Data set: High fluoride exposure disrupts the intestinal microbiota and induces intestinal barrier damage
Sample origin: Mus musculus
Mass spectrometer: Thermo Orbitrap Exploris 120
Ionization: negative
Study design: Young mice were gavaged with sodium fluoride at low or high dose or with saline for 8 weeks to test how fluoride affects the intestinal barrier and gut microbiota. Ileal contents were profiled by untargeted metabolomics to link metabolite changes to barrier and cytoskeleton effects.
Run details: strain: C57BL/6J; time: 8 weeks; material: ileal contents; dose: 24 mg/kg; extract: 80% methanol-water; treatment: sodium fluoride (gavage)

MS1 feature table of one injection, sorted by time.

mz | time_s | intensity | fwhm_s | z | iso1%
703.326 | 262 | 3.2e6 | 5 | 1 | 50
345.227 | 262 | 2.6e6 | 3 | 1 | 30
509.258 | 262 | 2.3e6 | 2 | - | -
361.201 | 262 | 2.0e6 | 2 | 1 | 19
429.212 | 262 | 1.4e6 | 3 | - | -
621.799 | 262 | 1.3e6 | 3 | 2 | 64
425.253 | 262 | 8.0e5 | 3 | - | -
441.175 | 262 | 6.3e5 | 2 | - | -
365.232 | 263 | 3.6e6 | 3 | 1 | 23
501.261 | 263 | 1.9e6 | 3 | - | -
460.728 | 263 | 8.6e5 | 1 | - | -
592.224 | 263 | 8.1e5 | 3 | - | -
597.199 | 263 | 6.2e5 | 3 | - | -
492.241 | 263 | 5.3e5 | 2 | - | -
411.238 | 263 | 5.0e5 | 5 | - | -
478.316 | 263 | 3.8e6 | 3 | 1 | 30
599.215 | 263 | 7.2e5 | 3 | - | -
536.277 | 263 | 6.4e5 | 3 | - | -
623.342 | 263 | 5.7e5 | 2 | - | -
439.281 | 263 | 4.3e5 | 1 | - | -
486.224 | 263 | 2.8e6 | 4 | - | -
286.603 | 263 | 1.9e6 | 5 | - | -
701.310 | 263 | 1.4e6 | 4 | 1 | 49
513.974 | 263 | 5.0e5 | 3 | - | -
428.210 | 263 | 4.8e5 | 2 | - | -
514.232 | 264 | 3.7e6 | 3 | - | -
207.051 | 264 | 1.6e6 | 80 | - | -
596.198 | 264 | 1.3e6 | 4 | - | -
544.274 | 264 | 9.8e5 | 2 | 2 | 72
609.363 | 264 | 9.1e5 | 2 | - | -
573.788 | 264 | 8.8e5 | 1 | 2 | 88
656.273 | 264 | 8.2e5 | 4 | - | -
548.297 | 264 | 7.6e5 | 4 | - | -
503.249 | 264 | 7.0e5 | 3 | - | -
567.316 | 264 | 6.4e5 | 4 | - | -
405.188 | 264 | 5.5e5 | 2 | - | -
408.177 | 264 | 4.5e5 | 8 | - | -
565.300 | 264 | 4.4e5 | 2 | - | -
553.336 | 264 | 3.1e6 | 3 | 1 | 30
599.342 | 264 | 2.7e6 | 4 | 1 | 39
557.334 | 264 | 1.5e6 | 8 | - | -
551.757 | 264 | 1.0e6 | 2 | 2 | 58
993.607 | 264 | 9.7e5 | 4 | 1 | 66
302.139 | 264 | 8.1e5 | 2 | - | -
539.322 | 264 | 7.7e5 | 2 | - | -
616.219 | 264 | 7.5e5 | 2 | - | -
610.360 | 264 | 6.2e5 | 2 | - | -
341.196 | 264 | 4.8e5 | 6 | - | -
639.336 | 264 | 4.6e5 | 2 | - | -
647.342 | 264 | 2.8e6 | 2 | 1 | 45
195.810 | 264 | 2.3e6 | 4 | - | -
481.316 | 264 | 1.2e6 | 4 | - | -
479.300 | 264 | 1.2e6 | 3 | - | -
533.301 | 264 | 9.4e5 | 6 | - | -
401.217 | 264 | 6.0e5 | 1 | - | -
991.592 | 264 | 5.1e5 | 2 | - | -
610.176 | 264 | 4.9e5 | 3 | - | -
279.766 | 264 | 4.9e5 | 2 | - | -
645.326 | 264 | 4.8e5 | 2 | - | -
545.775 | 264 | 4.6e5 | 2 | - | -
508.273 | 264 | 1.2e6 | 5 | - | -
153.868 | 264 | 8.2e5 | 3 | - | -
155.865 | 264 | 5.3e5 | 4 | - | -
421.258 | 265 | 2.9e6 | 3 | 1 | 26
507.750 | 265 | 1.5e6 | 2 | 2 | 63
416.210 | 265 | 7.3e5 | 3 | - | -
493.316 | 265 | 6.9e5 | 3 | - | -
402.231 | 265 | 1.1e6 | 5 | - | -
129.055 | 265 | 8.0e5 | 6 | - | -
571.289 | 265 | 5.8e5 | 10 | - | -
992.594 | 265 | 5.1e5 | 2 | - | -
128.010 | 265 | 5.1e5 | 2 | - | -
496.334 | 265 | 4.3e5 | 1 | - | -
541.210 | 265 | 3.1e6 | 4 | - | -
845.540 | 265 | 1.3e6 | 3 | 1 | 78
934.532 | 265 | 1.3e6 | 3 | 1 | 81
933.039 | 265 | 1.2e6 | 1 | 2 | 60
495.332 | 265 | 7.9e5 | 3 | - | -
883.532 | 265 | 7.6e5 | 2 | - | -
391.248 | 265 | 6.9e5 | 2 | - | -
719.890 | 265 | 6.0e5 | 2 | - | -
491.262 | 265 | 5.8e5 | 3 | - | -
586.113 | 265 | 5.2e5 | 1 | - | -
977.618 | 265 | 4.4e5 | 2 | - | -
906.573 | 266 | 3.8e6 | 3 | 1 | 56
994.624 | 266 | 1.2e6 | 1 | - | -
94.174 | 266 | 7.5e5 | 2 | - | -
848.058 | 266 | 6.8e5 | 2 | - | -
675.338 | 266 | 6.4e5 | 3 | - | -
387.147 | 266 | 5.9e5 | 6 | - | -
217.854 | 266 | 5.0e5 | 1 | - | -
441.296 | 266 | 4.8e5 | 1 | - | -
483.258 | 266 | 4.5e5 | 2 | - | -
902.598 | 266 | 4.4e5 | 3 | - | -
606.319 | 266 | 4.3e5 | 1 | - | -
755.529 | 266 | 3.0e6 | 2 | 1 | 48
978.630 | 266 | 1.8e6 | 2 | 1 | 56
590.245 | 266 | 1.6e6 | 4 | 1 | 31
867.537 | 266 | 1.3e6 | 3 | 1 | 43
92.397 | 266 | 1.3e6 | 2 | - | -
